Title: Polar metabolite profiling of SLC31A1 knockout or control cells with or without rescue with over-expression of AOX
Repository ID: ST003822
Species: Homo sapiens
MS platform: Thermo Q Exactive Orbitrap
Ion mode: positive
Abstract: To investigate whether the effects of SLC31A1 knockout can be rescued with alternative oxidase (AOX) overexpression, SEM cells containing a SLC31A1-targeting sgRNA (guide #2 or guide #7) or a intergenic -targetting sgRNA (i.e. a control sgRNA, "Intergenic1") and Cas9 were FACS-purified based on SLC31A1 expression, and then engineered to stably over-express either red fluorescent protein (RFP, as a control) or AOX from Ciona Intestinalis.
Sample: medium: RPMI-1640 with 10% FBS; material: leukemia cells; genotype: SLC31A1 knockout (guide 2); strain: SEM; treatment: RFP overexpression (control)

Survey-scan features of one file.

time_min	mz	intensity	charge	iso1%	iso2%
9.35	540.156	4.2e5	1	32	-
9.35	76.039	4.2e5	-	-	-
9.38	148.060	1.3e8	1	6	1
9.38	84.044	8.9e6	1	4	-
9.38	102.055	6.1e6	1	5	-
9.38	171.076	5.8e6	-	-	-
9.38	154.074	4.4e6	-	-	-
9.38	136.064	1.1e6	-	-	-
9.38	459.072	7.2e5	1	24	-
9.38	130.055	6.3e5	-	-	-
9.38	149.058	5.7e5	-	-	-
9.40	584.144	2.1e6	1	26	6
9.43	216.063	1.5e6	-	-	-
9.45	437.091	8.2e5	1	19	-
9.48	419.081	2.2e6	1	17	7
9.48	454.118	9.0e5	1	18	-
9.50	339.107	9.8e5	-	-	-
9.50	184.009	6.8e5	-	-	-
9.50	156.042	6.6e5	-	-	-
9.50	184.060	6.4e5	-	-	-
9.50	86.096	5.3e5	-	-	-
9.53	367.138	1.8e7	1	11	2
9.53	125.000	3.1e6	-	-	-
9.53	206.055	1.9e6	-	-	-
9.55	184.073	4.5e8	1	5	1
9.55	262.050	5.7e6	1	4	3
9.55	185.071	1.4e6	-	-	-
9.55	98.984	8.4e5	-	-	-
9.55	398.080	5.9e5	-	-	-
9.55	400.146	5.8e5	-	-	-
9.58	688.129	3.6e6	1	24	13
9.58	74.096	1.1e6	-	-	-
9.58	242.126	4.2e5	-	-	-
9.60	505.069	3.3e7	1	21	8
9.60	184.080	2.0e6	-	-	-
9.60	184.062	1.2e6	-	-	-
9.60	176.103	9.3e5	-	-	-
9.60	159.076	8.7e5	-	-	-
9.60	139.055	7.3e5	-	-	-
9.60	691.133	5.4e5	1	24	-
9.63	508.072	3.3e6	1	19	11
9.63	399.143	2.8e6	-	-	-
9.63	477.080	1.9e6	1	20	-
9.65	321.092	1.6e6	1	14	-
9.65	527.051	6.4e5	1	22	-
9.70	98.984	1.2e6	-	-	-
9.72	173.021	2.9e6	1	4	-
9.72	131.118	1.3e6	-	-	-
9.72	136.061	5.5e5	-	-	-
9.72	189.196	4.7e5	-	-	-
9.77	320.060	7.0e5	1	11	-
9.80	250.092	3.0e6	1	11	-
9.80	294.082	5.2e5	-	-	-
9.82	230.066	7.4e6	1	10	1
9.82	611.097	7.6e5	1	19	-
9.85	428.035	2.7e7	1	11	3
9.85	210.061	8.6e5	1	8	37
9.85	192.050	7.5e5	-	-	-
9.87	855.058	1.2e6	1	26	7
9.90	166.071	5.5e7	1	6	1
9.90	136.062	1.8e6	-	-	-
9.90	320.108	1.4e6	1	11	-
9.90	450.018	8.5e5	1	12	-
9.90	325.042	6.8e5	1	12	-
9.90	245.113	6.3e5	1	13	-
9.90	491.032	5.4e5	1	27	18
9.92	608.088	2.0e6	1	23	7
9.92	296.063	1.9e6	1	8	-
9.92	120.066	9.5e5	1	6	-
9.92	204.086	6.9e5	1	9	-
9.95	104.107	1.0e6	-	-	-
9.97	83.060	7.9e5	-	-	-
9.97	260.076	4.5e5	-	-	-
10.00	293.098	4.6e6	1	12	2
10.00	165.087	1.0e6	-	-	-
10.00	278.087	6.0e5	-	-	-
10.02	360.113	1.1e6	1	13	6
10.05	275.087	1.5e6	1	11	-
10.05	74.096	1.2e6	-	-	-
10.05	231.097	7.9e5	1	11	-
10.10	337.087	1.1e6	1	12	-
10.10	291.082	9.5e5	1	10	-
10.12	248.076	5.9e5	1	11	-
10.15	365.067	7.9e5	1	11	-
10.17	349.053	5.3e5	1	10	-
10.37	324.058	5.2e5	1	8	-
10.37	263.124	4.8e5	1	10	-
10.40	335.073	6.4e5	1	8	-
10.45	347.071	1.4e6	-	-	-
10.53	165.088	1.1e6	-	-	-
10.55	348.055	4.3e5	-	-	-
10.58	342.102	9.8e5	1	11	-
10.60	340.086	1.2e6	1	12	3
10.60	393.102	1.1e6	1	14	-
10.60	249.061	5.6e5	1	8	-
10.65	226.056	9.8e5	1	5	7
10.65	231.011	7.8e5	1	6	-
10.65	442.062	4.8e5	1	13	-
10.73	210.061	3.0e6	1	6	-
10.73	335.058	4.5e5	1	11	-
10.75	365.081	5.7e6	1	13	3
10.75	584.087	8.7e5	1	18	7
10.80	382.077	7.4e5	1	12	-
10.83	405.008	3.1e6	1	10	3
10.83	422.035	2.7e6	1	10	3
10.85	426.990	4.3e5	1	12	-
10.88	177.051	1.5e6	1	8	-
10.93	364.065	2.1e6	-	-	-
10.93	134.045	1.5e6	1	4	-
10.93	291.130	1.2e6	1	11	-
10.93	152.057	4.2e5	-	-	-
10.95	199.033	4.6e5	-	-	-
11.01	470.113	5.6e5	1	21	-
11.03	362.119	1.9e6	1	13	4
11.08	360.113	1.4e6	1	12	-
11.08	365.068	9.4e5	-	-	-
11.08	307.065	7.5e5	1	10	-
11.11	305.097	1.3e6	1	11	-
11.11	470.080	5.7e5	1	15	-
11.13	277.103	5.0e5	1	11	-
11.21	404.024	1.6e6	1	10	-
11.34	148.061	3.2e6	-	-	-
11.34	166.071	3.0e6	1	6	-
11.34	165.087	1.4e6	-	-	-
11.34	130.050	1.1e6	-	-	-
11.34	139.123	9.9e5	-	-	-
11.34	104.107	9.7e5	-	-	-
11.34	231.098	9.3e5	-	-	-
11.34	249.108	8.7e5	-	-	-
11.34	111.092	8.5e5	-	-	-
11.34	185.092	8.3e5	-	-	-
11.34	275.088	6.0e5	-	-	-
11.34	257.077	5.5e5	-	-	-
11.34	247.093	4.7e5	-	-	-
11.34	147.077	4.6e5	-	-	-
11.34	321.092	4.2e5	-	-	-
11.39	364.098	1.9e6	1	13	4
11.44	164.067	9.5e5	1	4	14
11.44	123.040	6.3e5	1	12	16
11.44	195.025	5.2e5	-	-	-
11.46	307.077	7.6e5	1	11	-
11.52	366.065	9.3e5	1	12	3
11.57	322.076	1.0e6	1	13	-
11.59	184.108	5.9e5	-	-	-
11.64	184.074	1.6e6	-	-	-
11.64	619.162	4.2e5	1	24	9
11.69	201.040	7.8e5	1	9	-
11.77	164.103	5.9e5	1	7	-
11.80	444.031	3.5e6	1	11	3
11.85	307.077	5.1e5	1	11	-
11.90	184.074	2.2e6	-	-	-
11.95	378.065	5.2e5	1	15	-
12.03	361.039	9.4e5	1	14	-
12.03	383.021	4.8e5	1	15	-
12.13	400.088	7.8e5	1	12	-
12.15	480.098	5.2e5	1	22	-
12.18	306.093	1.5e6	1	10	-
12.18	328.074	5.0e5	1	11	-
12.23	402.086	5.7e5	1	12	-
12.51	133.097	5.0e5	1	6	-
12.72	366.065	8.6e5	1	12	3
12.72	371.021	4.8e5	1	14	-
13.08	101.071	8.4e5	-	-	-
13.33	367.133	1.0e6	1	15	3
13.33	665.126	5.3e5	1	25	10
13.36	322.076	6.3e6	1	12	2
13.36	344.058	4.6e6	1	13	2
13.36	360.032	6.4e5	-	-	-
13.36	304.066	5.7e5	1	12	-
13.39	171.149	7.8e5	-	-	-
13.41	155.127	4.8e5	-	-	-
13.62	130.086	6.0e5	1	7	-
13.62	147.113	4.5e5	-	-	-
13.64	155.127	2.0e6	-	-	-
13.64	137.104	9.9e5	-	-	-
13.95	175.119	2.6e7	-	-	-
14.06	171.149	8.0e5	-	-	-
14.08	158.092	4.9e5	1	8	-
14.11	175.119	4.0e7	1	7	-
14.13	185.127	1.1e7	-	-	-
14.13	176.116	5.9e5	1	6	-
14.13	197.101	4.9e5	1	6	-
14.16	184.124	5.2e5	-	-	-
14.26	171.149	8.3e5	-	-	-
16.36	176.103	8.8e5	-	-	-
16.85	164.103	7.3e5	1	5	-
16.95	128.954	7.1e5	-	-	-
17.06	128.954	7.2e5	-	-	-
17.13	146.165	7.4e5	-	-	-
17.19	128.954	8.6e5	-	-	-
17.29	165.087	3.7e6	1	5	1
17.34	128.954	1.0e6	-	-	-
17.72	128.916	4.9e5	-	-	-
17.77	128.948	2.1e6	-	-	-
17.77	128.947	1.1e6	-	-	-
17.80	82.026	4.3e5	-	-	-
17.82	917.763	4.8e5	-	-	-
17.82	129.139	4.2e5	-	-	-
17.85	130.958	2.2e6	-	-	-
17.85	778.823	1.2e6	-	-	-
